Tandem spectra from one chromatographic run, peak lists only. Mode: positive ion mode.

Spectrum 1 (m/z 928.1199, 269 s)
high (above 50% of base peak): [457.230]
mid (10-50%): [204.087 208.068 215.098 243.130 328.185 358.163 429.233 458.208 458.235 480.275 560.261]
low (below 10%): [177.057 187.103 189.173 329.187 363.196 387.172 463.185 654.333 712.358 884.895]

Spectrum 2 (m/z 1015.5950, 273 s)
high (above 50% of base peak): [462.268 480.277 498.288]
mid (10-50%): [463.270 464.276 481.281 499.291 516.300]
low (below 10%): [337.255 338.259 465.284 466.281 478.262 480.191 482.284 483.285 500.294 514.280 517.302 518.302 1015.602]

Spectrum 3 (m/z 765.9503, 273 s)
high (above 50% of base peak): [462.268 480.277 498.288]
mid (10-50%): [337.253 463.269 464.277 481.281 499.289 516.301]
low (below 10%): [319.245 338.256 462.176 465.283 466.284 480.208 482.286 500.295 501.297 517.307 518.302 519.314 538.288]

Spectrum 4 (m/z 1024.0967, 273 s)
high (above 50% of base peak): [498.289 516.299]
mid (10-50%): [462.269 480.278 481.283 499.292 517.299 1015.600 1016.603 1017.608]
low (below 10%): [337.251 462.212 463.276 464.274 496.271 500.295 501.286 516.221 517.240 518.297 519.305 1018.616]

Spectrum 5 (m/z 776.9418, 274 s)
high (above 50% of base peak): [462.267 480.278 498.288]
mid (10-50%): [337.252 463.269 481.281 499.291 516.298 517.302]
low (below 10%): [319.244 338.255 464.268 465.268 482.278 483.282 500.289 501.291 518.298 538.279 539.279]

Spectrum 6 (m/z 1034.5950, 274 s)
high (above 50% of base peak): [462.267 480.278 498.288 516.299]
mid (10-50%): [463.271 481.281 499.292 500.289 517.302 1031.590 1032.595]
low (below 10%): [337.252 338.258 464.270 465.267 482.279 483.282 501.291 518.300 1013.579 1014.581 1034.593]

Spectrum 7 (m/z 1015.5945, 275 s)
high (above 50% of base peak): [462.268 480.278]
mid (10-50%): [337.251 463.268 481.278 498.287 516.305 517.302]
low (below 10%): [137.063 338.255 462.173 464.280 465.278 480.203 481.235 482.294 499.241 499.292 500.285 516.240 518.305 1015.584]

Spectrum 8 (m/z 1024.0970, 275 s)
high (above 50% of base peak): [516.302]
mid (10-50%): [462.267 480.284 481.280 498.287 499.286 517.305 1015.600 1016.609 1017.589]
low (below 10%): [185.131 337.253 463.262 482.286 483.286 495.226 498.225 500.280 516.214 518.310 551.330 1018.612]

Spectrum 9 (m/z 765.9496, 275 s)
high (above 50% of base peak): [462.267 480.278 498.290]
mid (10-50%): [463.265 464.280 481.278 499.292 516.301 517.312]
low (below 10%): [279.132 337.251 461.176 462.208 462.351 463.226 465.288 481.192 481.340 482.282 484.276 500.291 623.026]

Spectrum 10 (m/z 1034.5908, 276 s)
high (above 50% of base peak): [462.265 480.276 498.286]
mid (10-50%): [463.269 481.280 499.290 516.298 517.302 1031.588 1032.592]
low (below 10%): [337.250 338.254 464.267 465.266 482.278 483.277 500.289 501.290 518.298 1013.573 1014.584 1034.596]

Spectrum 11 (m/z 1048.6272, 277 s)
high (above 50% of base peak): [516.300 533.322 1031.589 1032.579]
mid (10-50%): [462.267 463.264 480.274 481.294 498.285 499.286 517.301 534.325 538.279 1033.598]
low (below 10%): [204.082 500.235 518.282 533.253 535.331 539.290 1031.462 1034.604]

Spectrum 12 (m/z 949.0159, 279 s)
high (above 50% of base peak): [462.267]
mid (10-50%): [337.252 458.309 463.269 480.272 481.280 498.293]
low (below 10%): [116.072 133.100 207.061 213.122 245.188 310.166 464.246 464.283 493.280 499.298 500.280 516.295 538.267 595.388 764.453]

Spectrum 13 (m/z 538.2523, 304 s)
high (above 50% of base peak): [538.250]
mid (10-50%): [148.005 486.264 502.256 520.247]
low (below 10%): [99.076 145.101 149.134 179.038 184.072 275.158 336.168 385.307 484.254 487.239 502.210 504.270 505.285 518.200 521.244 531.739 536.230]

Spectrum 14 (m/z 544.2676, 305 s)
high (above 50% of base peak): [544.267]
low (below 10%): [89.044 102.056 110.095 145.106 178.092 209.064 248.166 259.147 270.202 312.180 360.220 402.248 526.249]

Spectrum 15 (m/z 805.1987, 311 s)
high (above 50% of base peak): [330.130 401.167]
mid (10-50%): [86.097 120.080 241.086 371.242 402.172 500.235 654.815 654.844 741.479 742.452]
low (below 10%): [183.106 197.135 259.093 261.157 331.131 363.205 525.241 588.273 598.289 741.960]

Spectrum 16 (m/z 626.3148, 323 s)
high (above 50% of base peak): [623.034]
mid (10-50%): [540.992 622.023 624.037]
low (below 10%): [138.124 163.047 173.092 208.119 243.935 330.984 331.952 350.967 417.945 457.995 458.034 476.992 479.979 498.050 536.240 539.999 550.115 622.972]

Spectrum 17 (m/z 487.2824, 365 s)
high (above 50% of base peak): [431.215]
mid (10-50%): [104.107 146.980]
low (below 10%): [86.095 101.065 111.081 175.042 198.051 216.056 240.098 282.278 285.241 300.065 387.193 409.144 431.056 432.211 449.184 450.234 450.294]

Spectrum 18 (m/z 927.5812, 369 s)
high (above 50% of base peak): [518.325]
mid (10-50%): [184.074 519.327]
low (below 10%): [104.106 120.081 199.101 410.267 411.277 431.207 474.265 475.248 479.289 496.210 500.311 516.304 517.296 520.323 521.329 540.310 541.304 615.303 792.373]

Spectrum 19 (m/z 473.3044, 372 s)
high (above 50% of base peak): [417.237]
mid (10-50%): [104.107]
low (below 10%): [86.096 105.107 146.982 180.957 184.071 258.041 364.026 373.206 418.237 431.213 434.207 436.321]

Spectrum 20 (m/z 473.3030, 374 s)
high (above 50% of base peak): [415.222]
mid (10-50%): [104.106 416.226 417.236]
low (below 10%): [86.098 87.094 96.085 105.111 140.109 146.980 184.081 240.098 258.053 293.247 311.335 371.187 418.233 432.217 434.299 454.282]

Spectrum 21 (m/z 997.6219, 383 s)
high (above 50% of base peak): [184.073 520.340]
mid (10-50%): [104.109 120.081 136.074 480.347 482.322 494.325 521.346]
low (below 10%): [185.078 314.110 326.171 478.283 481.342 483.330 502.338 517.301 522.357 524.275 542.327 574.314 737.381]

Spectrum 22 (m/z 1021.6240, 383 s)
high (above 50% of base peak): [184.072 544.337]
mid (10-50%): [104.107 480.345 482.323 494.327 520.337 521.343 542.319 545.343]
low (below 10%): [86.094 211.148 445.232 478.347 481.359 483.243 500.267 502.283 504.315 543.326 546.258 566.320]

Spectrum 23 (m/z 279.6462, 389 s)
high (above 50% of base peak): [184.072]
mid (10-50%): [104.104 112.989 124.999 136.931 149.011 162.946 172.951 198.961 216.979 228.970]
low (below 10%): [77.043 95.082 131.002 163.014 165.031 169.094 190.907 190.962 206.044 229.986 240.085]

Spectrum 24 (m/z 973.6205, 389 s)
high (above 50% of base peak): [520.339]
mid (10-50%): [104.106 184.071 521.340]
low (below 10%): [105.110 198.130 313.261 339.284 483.266 490.339 502.330 522.271 522.347 542.312 543.316 544.319 546.369]

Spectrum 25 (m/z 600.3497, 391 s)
high (above 50% of base peak): [122.059 188.092]
mid (10-50%): [134.061 140.070 152.071 170.082 206.100 220.036 276.062 516.308 517.314]
low (below 10%): [104.108 106.066 110.058 124.078 181.025 189.093 250.049 266.284 277.067 498.299 546.314]

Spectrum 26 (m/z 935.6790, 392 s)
high (above 50% of base peak): [468.344]
mid (10-50%): [104.107 469.351 935.686]
low (below 10%): [98.984 105.108 184.070 361.249 462.293 466.323 467.340 468.262 469.297 470.356 476.290 482.362 490.333 492.339 520.333 571.433 638.318 933.652]

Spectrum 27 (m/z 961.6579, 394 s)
high (above 50% of base peak): [184.074 466.328 496.339]
mid (10-50%): [454.294 467.333 497.344 961.658]
low (below 10%): [104.107 185.076 313.273 436.280 455.292 468.343 478.332 480.343 494.324 498.347 506.359 508.340 510.352 518.320 599.441]

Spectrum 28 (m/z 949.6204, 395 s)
high (above 50% of base peak): [184.072 496.337]
mid (10-50%): [497.340]
low (below 10%): [104.106 185.076 313.272 436.275 454.291 455.294 478.328 494.323 498.258 498.343]

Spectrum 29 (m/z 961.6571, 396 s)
high (above 50% of base peak): [184.073 313.273 454.289]
mid (10-50%): [436.280 455.287 466.328 496.335 506.356 507.370]
low (below 10%): [104.107 282.273 314.272 363.281 393.241 456.295 467.336 497.343 504.305 508.331 509.328 518.321 961.662]

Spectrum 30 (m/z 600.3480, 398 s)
high (above 50% of base peak): [339.288]
mid (10-50%): [122.060 155.011 188.092 340.293]
low (below 10%): [98.987 109.099 127.037 135.120 140.069 152.074 202.030 220.036 261.035 265.256 266.257 276.059 335.074 341.293 498.292 516.309 517.302]

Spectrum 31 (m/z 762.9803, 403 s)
high (above 50% of base peak): [104.107]
mid (10-50%): [496.336 518.320 519.318]
low (below 10%): [105.107 183.153 184.075 185.080 440.313 459.259 478.324 497.344 510.348 516.321 518.268]

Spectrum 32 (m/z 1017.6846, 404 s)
high (above 50% of base peak): [184.073 496.339 522.354]
mid (10-50%): [497.340 518.321 523.358 1017.688]
low (below 10%): [104.107 185.076 478.330 498.342 504.345 510.360 519.323 520.338 524.361 536.368 625.460 679.404 1013.656 1014.669 1015.668]

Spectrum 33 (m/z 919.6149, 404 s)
high (above 50% of base peak): [339.289 480.312]
mid (10-50%): [340.293 438.300 439.304 462.301 481.315]
low (below 10%): [198.051 216.062 266.282 284.296 308.288 341.302 397.268 419.256 420.286 422.306 440.319 441.319 463.302 482.266 482.317]

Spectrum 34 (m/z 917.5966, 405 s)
high (above 50% of base peak): [438.297 480.308]
mid (10-50%): [339.289 439.301 462.298 481.312]
low (below 10%): [155.010 198.052 216.064 266.285 284.295 308.292 340.292 395.256 419.252 420.285 440.305 460.282 463.302 482.314]

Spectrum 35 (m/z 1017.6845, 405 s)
high (above 50% of base peak): [184.073 496.338 522.354]
mid (10-50%): [497.342 523.357 1017.685]
low (below 10%): [104.106 185.075 438.294 440.303 478.307 498.343 504.335 510.351 518.325 520.337 522.272 524.343 580.428 625.477 679.407 1015.663]

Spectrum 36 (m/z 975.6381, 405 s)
high (above 50% of base peak): [496.339]
mid (10-50%): [184.071 497.343]
low (below 10%): [86.097 104.105 185.079 438.296 478.332 479.322 496.145 496.239 497.283 498.286 498.340 534.352 540.359]

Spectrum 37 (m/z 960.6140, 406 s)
high (above 50% of base peak): [184.073 522.355]
mid (10-50%): [339.288 480.310 481.310 523.355]
low (below 10%): [155.010 185.077 216.064 340.292 419.256 438.295 439.303 462.298 463.297 482.305 504.335 519.321 520.333 521.340 524.301 524.359]

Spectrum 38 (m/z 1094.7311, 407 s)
high (above 50% of base peak): [438.299]
mid (10-50%): [439.303 875.594 876.597]
low (below 10%): [440.308 877.601]

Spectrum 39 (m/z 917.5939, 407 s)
high (above 50% of base peak): [438.296 480.308]
mid (10-50%): [339.290 439.298 462.298 481.311 482.349]
low (below 10%): [142.026 184.070 198.053 216.060 266.283 284.295 340.290 395.256 419.254 420.291 460.280 461.281 463.297 478.322 496.337]

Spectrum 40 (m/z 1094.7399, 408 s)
high (above 50% of base peak): [438.298]
mid (10-50%): [439.302 875.599]
low (below 10%): [439.235 440.302 522.375 876.602 877.599]

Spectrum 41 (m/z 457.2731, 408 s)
high (above 50% of base peak): [417.239]
mid (10-50%): [176.993 266.287 284.294 451.209]
low (below 10%): [104.106 190.962 195.009 210.961 228.977 290.961 308.958 313.257 326.959 337.277 346.962 364.969 399.230 402.216 418.243 433.189 433.219]

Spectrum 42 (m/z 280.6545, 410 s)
high (above 50% of base peak): [104.107 184.073]
mid (10-50%): [86.098 112.990 125.002 131.002 136.931 149.006 154.942 162.948 172.951 180.954 181.026 185.073 190.959 192.956 198.963 216.977 228.963]
low (below 10%): [163.018 212.980 229.976]

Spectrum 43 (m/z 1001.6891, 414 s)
high (above 50% of base peak): [480.343 522.355]
mid (10-50%): [104.107 481.346 523.357 1001.692]
low (below 10%): [184.072 240.098 482.353 483.361 494.360 504.343 505.344 520.335 524.360 536.370 583.445 625.453]

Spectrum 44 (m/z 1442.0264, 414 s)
high (above 50% of base peak): [959.675 960.674]
mid (10-50%): [480.346 961.689 962.690]
low (below 10%): [481.347 482.360 483.374 583.438 962.602 963.674 963.720 975.654 981.640 982.674 1001.670 1002.679 1439.029 1440.021]

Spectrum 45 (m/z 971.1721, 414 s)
high (above 50% of base peak): [480.343]
mid (10-50%): [481.345 482.355 502.329 503.327 959.681]
low (below 10%): [104.108 464.311 483.355 496.340 504.341 505.350 506.326 507.332 510.350 511.356 518.315 583.444 959.585 960.681 961.671 962.713]

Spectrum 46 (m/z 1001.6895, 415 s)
high (above 50% of base peak): [480.342 522.355]
mid (10-50%): [104.107 481.347 482.357 523.358 1001.688]
low (below 10%): [184.072 481.288 483.367 495.369 502.324 503.323 504.340 505.338 520.341 522.260 524.361 536.367 583.437 625.443 999.666]

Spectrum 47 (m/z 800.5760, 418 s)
high (above 50% of base peak): [502.324]
mid (10-50%): [104.106 443.252 444.258 445.276 503.327 504.344]
low (below 10%): [106.120 159.099 184.073 294.316 446.272 456.166 496.335 501.319 505.333 518.189 544.330 545.317]

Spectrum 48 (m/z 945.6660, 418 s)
high (above 50% of base peak): [480.343]
mid (10-50%): [104.107 464.316 481.344 482.351]
low (below 10%): [104.052 105.113 173.020 300.012 321.242 421.276 480.262 481.296 483.355 496.344 502.330 504.335 522.336 536.366 544.326 732.177]

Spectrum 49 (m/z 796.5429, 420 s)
high (above 50% of base peak): [502.327]
mid (10-50%): [104.106 443.251 502.268 503.332 504.331]
low (below 10%): [86.096 87.097 105.112 133.093 184.068 186.062 186.086 213.141 232.076 443.190 444.263 445.276 471.301 530.364 548.361 554.258]

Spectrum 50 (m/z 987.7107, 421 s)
high (above 50% of base peak): [480.344 508.376]
mid (10-50%): [104.107 481.347 482.360 509.377 510.354 987.725]
low (below 10%): [184.071 483.361 496.338 502.322 503.329 504.339 506.359 509.326 511.360 533.336 548.369 549.390 570.352 583.444]

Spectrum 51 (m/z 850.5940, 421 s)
high (above 50% of base peak): [530.357 532.330]
mid (10-50%): [104.105 184.070 471.287 473.266 502.335 531.363 533.351]
low (below 10%): [294.181 306.201 341.306 443.258 445.257 472.286 474.257 528.335 529.346 532.208 532.285 548.289 584.282]

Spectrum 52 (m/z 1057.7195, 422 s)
high (above 50% of base peak): [508.378 510.359 548.372]
mid (10-50%): [104.106 184.075 506.358 509.387 511.357 549.373 1055.746 1057.722]
low (below 10%): [507.372 510.273 518.334 530.356 531.352 532.330 550.380 570.351 571.357 651.466 1054.726]

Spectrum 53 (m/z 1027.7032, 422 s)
high (above 50% of base peak): [480.344 548.370]
mid (10-50%): [104.107 481.334 506.355 508.381 522.358 530.366 549.372 570.352 1027.708]
low (below 10%): [104.090 184.070 480.272 482.365 494.379 510.339 518.308 523.361 532.337 544.339 550.384]

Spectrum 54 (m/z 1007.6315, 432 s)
high (above 50% of base peak): [482.324]
mid (10-50%): [341.306 464.315 483.328 526.288]
low (below 10%): [104.105 106.051 155.011 216.060 310.308 342.309 421.268 422.267 438.303 465.317 480.342 481.356 484.325 504.305 508.308 522.345 527.311]

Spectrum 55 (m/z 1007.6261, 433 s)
high (above 50% of base peak): [482.322]
mid (10-50%): [341.303 464.313 483.323]
low (below 10%): [155.014 184.069 216.059 341.248 342.304 343.298 421.266 465.249 465.315 480.339 484.336 508.295 522.354 523.350 524.365 525.368 526.284 527.304]

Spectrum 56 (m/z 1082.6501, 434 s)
high (above 50% of base peak): [482.324]
mid (10-50%): [341.304 464.311 483.329]
low (below 10%): [184.071 310.308 342.316 421.273 422.292 464.201 464.547 465.311 480.353 482.200 484.320 485.351 637.398]

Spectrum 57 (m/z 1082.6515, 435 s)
high (above 50% of base peak): [482.322]
mid (10-50%): [104.109 184.072 341.302 342.314 464.309 483.328 546.350]
low (below 10%): [216.062 480.341 494.356 504.298 524.378 544.398 575.384 596.364 1043.651]

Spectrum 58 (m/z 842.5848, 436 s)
high (above 50% of base peak): [546.347 547.353]
mid (10-50%): [146.982 184.071 487.272 488.273]
low (below 10%): [86.092 88.027 98.988 123.081 129.108 209.160 341.294 387.243 461.255 487.218 524.372 544.329 548.307 548.357]

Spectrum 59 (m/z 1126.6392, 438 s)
high (above 50% of base peak): [526.311]
mid (10-50%): [106.052 184.074 341.304 421.273 508.301 524.379 527.314]
low (below 10%): [104.109 176.085 242.049 342.267 342.306 372.312 391.280 522.332 525.305 525.378 530.275]

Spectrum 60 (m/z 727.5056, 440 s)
high (above 50% of base peak): [375.250]
mid (10-50%): [184.075 376.254 543.486]
low (below 10%): [112.082 159.103 268.060 322.029 358.172 377.257 427.300 487.282]

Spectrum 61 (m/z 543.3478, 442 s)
high (above 50% of base peak): [104.108 487.292]
mid (10-50%): [146.984]
low (below 10%): [86.096 105.116 240.119 341.243 341.308 342.321 443.274 488.299 506.232 506.302 506.372 507.384]

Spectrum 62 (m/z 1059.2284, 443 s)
high (above 50% of base peak): [524.371 1047.736]
mid (10-50%): [104.106 525.374 526.375 546.353 1048.739 1049.748]
low (below 10%): [298.206 487.274 524.262 546.302 547.364 549.363 607.347 1047.538 1048.608 1050.764]

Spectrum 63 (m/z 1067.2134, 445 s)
high (above 50% of base peak): [466.326]
mid (10-50%): [104.107 467.330 524.379 546.346 547.359]
low (below 10%): [449.316 466.228 468.336 525.382]

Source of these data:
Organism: Mus musculus
MS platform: maXis
Study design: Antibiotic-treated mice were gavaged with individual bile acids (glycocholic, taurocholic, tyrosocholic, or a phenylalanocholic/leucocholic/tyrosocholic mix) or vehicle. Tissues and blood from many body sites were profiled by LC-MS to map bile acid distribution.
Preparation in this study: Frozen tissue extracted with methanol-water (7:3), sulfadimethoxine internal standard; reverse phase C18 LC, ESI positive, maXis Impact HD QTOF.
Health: healthy
Background: antibiotic treated (ampicillin, vancomycin, neomycin, metronidazole)
Material: stomach
Extract: methanol-water (7:3)
Treatment: gavage of Taurocholic acid
Method: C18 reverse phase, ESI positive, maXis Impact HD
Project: Antibiotic Mice All Tissue
